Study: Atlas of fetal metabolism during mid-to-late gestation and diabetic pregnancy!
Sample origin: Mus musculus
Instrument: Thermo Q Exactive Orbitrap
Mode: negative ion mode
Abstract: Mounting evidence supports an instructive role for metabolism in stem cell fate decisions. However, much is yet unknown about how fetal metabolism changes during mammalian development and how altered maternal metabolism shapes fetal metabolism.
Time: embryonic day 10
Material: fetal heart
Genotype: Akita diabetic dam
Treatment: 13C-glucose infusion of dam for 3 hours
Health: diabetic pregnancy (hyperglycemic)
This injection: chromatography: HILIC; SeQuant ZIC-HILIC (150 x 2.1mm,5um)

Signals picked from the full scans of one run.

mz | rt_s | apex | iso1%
392.835 | 1037 | 2.0e4 | -
370.853 | 1037 | 1.9e4 | -
358.848 | 1037 | 1.6e4 | -
330.860 | 1037 | 1.5e4 | -
146.965 | 1037 | 1.4e4 | -
368.869 | 1037 | 1.3e4 | -
250.919 | 1040 | 2.1e4 | -
426.856 | 1040 | 1.4e4 | -
280.883 | 1040 | 1.4e4 | -
476.817 | 1040 | 1.4e4 | -
266.930 | 1044 | 3.8e4 | -
182.948 | 1044 | 3.5e4 | -
325.185 | 1044 | 3.3e4 | -
312.915 | 1044 | 3.3e4 | -
272.923 | 1044 | 2.2e4 | -
442.831 | 1044 | 1.7e4 | -
292.909 | 1044 | 1.6e4 | -
248.928 | 1044 | 1.6e4 | -
183.027 | 1047 | 7.2e4 | -
394.849 | 1047 | 2.0e4 | -
352.895 | 1047 | 2.0e4 | -
342.874 | 1047 | 2.0e4 | -
264.909 | 1047 | 1.8e4 | -
78.958 | 1051 | 1.9e4 | -
460.844 | 1051 | 1.5e4 | -
520.810 | 1051 | 1.3e4 | -
200.957 | 1058 | 9.0e4 | -
300.917 | 1058 | 2.7e4 | -
260.924 | 1058 | 2.5e4 | -
95.004 | 1058 | 1.6e4 | -
328.879 | 1062 | 5.1e4 | -
158.943 | 1062 | 4.2e4 | -
448.837 | 1062 | 1.3e4 | -
246.930 | 1065 | 9.5e4 | -
376.861 | 1065 | 4.3e4 | -
224.916 | 1065 | 3.3e4 | -
182.899 | 1069 | 8.8e4 | -
306.898 | 1069 | 3.7e4 | -
312.902 | 1069 | 3.1e4 | -
316.893 | 1073 | 1.7e4 | -
258.948 | 1073 | 1.6e4 | -
377.983 | 1076 | 1.9e4 | -
178.903 | 1076 | 1.6e4 | -
247.912 | 1076 | 1.5e4 | -
234.945 | 1080 | 4.2e4 | -
154.947 | 1080 | 2.8e4 | -
185.026 | 1083 | 2.1e4 | -
182.897 | 1087 | 9.2e4 | -
182.982 | 1087 | 3.3e4 | -
288.887 | 1087 | 2.6e4 | -
346.877 | 1087 | 1.7e4 | -
247.931 | 1087 | 1.3e4 | -
184.952 | 1091 | 2.6e4 | -
189.958 | 1091 | 1.9e4 | -
227.916 | 1091 | 1.5e4 | -
312.915 | 1094 | 2.1e4 | -
96.959 | 1094 | 1.8e4 | -
183.030 | 1098 | 1.1e5 | -
184.989 | 1098 | 3.2e4 | -
103.998 | 1098 | 2.6e4 | -
231.915 | 1098 | 1.6e4 | -
182.938 | 1102 | 9.5e4 | -
182.899 | 1102 | 8.5e4 | -
262.908 | 1102 | 4.4e4 | -
355.879 | 1105 | 1.5e4 | -
182.980 | 1109 | 4.0e4 | -
118.951 | 1109 | 2.6e4 | -
232.925 | 1109 | 1.5e4 | -
476.807 | 1109 | 1.3e4 | -
254.920 | 1113 | 2.2e5 | -
183.028 | 1116 | 1.0e5 | -
184.987 | 1116 | 2.8e4 | -
174.967 | 1116 | 1.3e4 | -
182.927 | 1120 | 2.0e4 | -
136.961 | 1120 | 1.8e4 | -
184.952 | 1123 | 2.6e4 | -
320.891 | 1127 | 2.9e4 | -
276.902 | 1127 | 2.8e4 | -
183.001 | 1127 | 2.2e4 | -
95.004 | 1127 | 1.7e4 | -
287.881 | 1127 | 1.5e4 | -
299.888 | 1127 | 1.2e4 | -
336.869 | 1130 | 4.3e4 | -
258.892 | 1130 | 1.4e4 | -
184.934 | 1134 | 3.4e4 | -
116.928 | 1137 | 1.8e5 | -
182.991 | 1137 | 9.4e4 | -
194.906 | 1137 | 8.9e4 | -
105.935 | 1137 | 5.1e4 | -
184.893 | 1137 | 3.6e4 | -
117.928 | 1137 | 2.0e4 | -
184.896 | 1141 | 3.0e4 | -
118.008 | 1141 | 1.5e4 | -
182.988 | 1145 | 8.8e4 | -
176.942 | 1145 | 4.3e4 | -
192.919 | 1152 | 2.1e4 | -
247.912 | 1156 | 1.3e4 | -
206.937 | 1159 | 2.7e4 | -
172.097 | 1159 | 1.3e4 | -
354.879 | 1163 | 7.7e4 | -
